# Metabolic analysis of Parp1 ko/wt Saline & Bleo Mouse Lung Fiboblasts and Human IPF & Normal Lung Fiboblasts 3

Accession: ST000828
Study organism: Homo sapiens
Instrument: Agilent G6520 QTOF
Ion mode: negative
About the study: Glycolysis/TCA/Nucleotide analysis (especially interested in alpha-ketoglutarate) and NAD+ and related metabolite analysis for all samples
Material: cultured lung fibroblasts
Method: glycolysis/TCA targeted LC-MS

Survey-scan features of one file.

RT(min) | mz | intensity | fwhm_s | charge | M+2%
10.28 | 174.085 | 1.2e3 | 13 | - | -
10.29 | 171.100 | 7.7e2 | 35 | - | -
10.29 | 271.080 | 6.4e2 | 7 | - | -
10.29 | 347.008 | 6.0e2 | 21 | - | -
10.31 | 365.135 | 1.0e3 | 25 | - | -
10.33 | 146.173 | 9.4e2 | 43 | - | -
10.33 | 299.001 | 8.7e2 | 35 | - | -
10.33 | 387.039 | 8.1e2 | 14 | - | -
10.33 | 261.130 | 5.6e2 | 15 | - | -
10.34 | 127.153 | 1.1e3 | 21 | - | -
10.34 | 319.026 | 1.0e3 | 44 | - | -
10.34 | 1005.977 | 9.8e2 | 9 | - | -
10.36 | 279.229 | 6.7e2 | 6 | - | -
10.36 | 796.022 | 5.5e2 | 32 | - | -
10.38 | 989.019 | 6.0e2 | 12 | - | -
10.39 | 204.064 | 6.9e2 | 18 | - | -
10.41 | 227.201 | 1.1e3 | 119 | - | -
10.41 | 305.019 | 8.1e2 | 21 | - | -
10.44 | 217.119 | 1.4e3 | 23 | - | -
10.44 | 223.023 | 1.0e3 | 10 | - | -
10.46 | 116.972 | 9.7e2 | 41 | - | -
10.46 | 187.105 | 6.7e2 | 13 | - | -
10.46 | 786.527 | 6.6e2 | 29 | - | -
10.46 | 884.000 | 6.0e2 | 24 | - | -
10.46 | 269.243 | 5.6e2 | 18 | - | -
10.51 | 220.992 | 1.2e3 | 52 | - | -
10.51 | 134.894 | 1.2e3 | 43 | - | -
10.51 | 371.068 | 6.3e2 | 5 | - | -
10.53 | 193.056 | 6.6e2 | 7 | - | -
10.53 | 192.065 | 5.9e2 | 21 | - | -
10.54 | 129.048 | 1.5e3 | 12 | - | -
10.54 | 983.988 | 1.2e3 | 9 | - | -
10.54 | 332.059 | 7.3e2 | 17 | - | -
10.56 | 365.133 | 9.1e2 | 16 | - | -
10.58 | 217.116 | 9.9e2 | 8 | - | -
10.58 | 260.977 | 6.1e2 | 16 | - | -
10.59 | 285.097 | 9.8e2 | 7 | - | -
10.63 | 227.096 | 9.9e2 | 11 | - | -
10.63 | 208.932 | 5.9e2 | 10 | - | -
10.63 | 192.956 | 5.7e2 | 16 | - | -
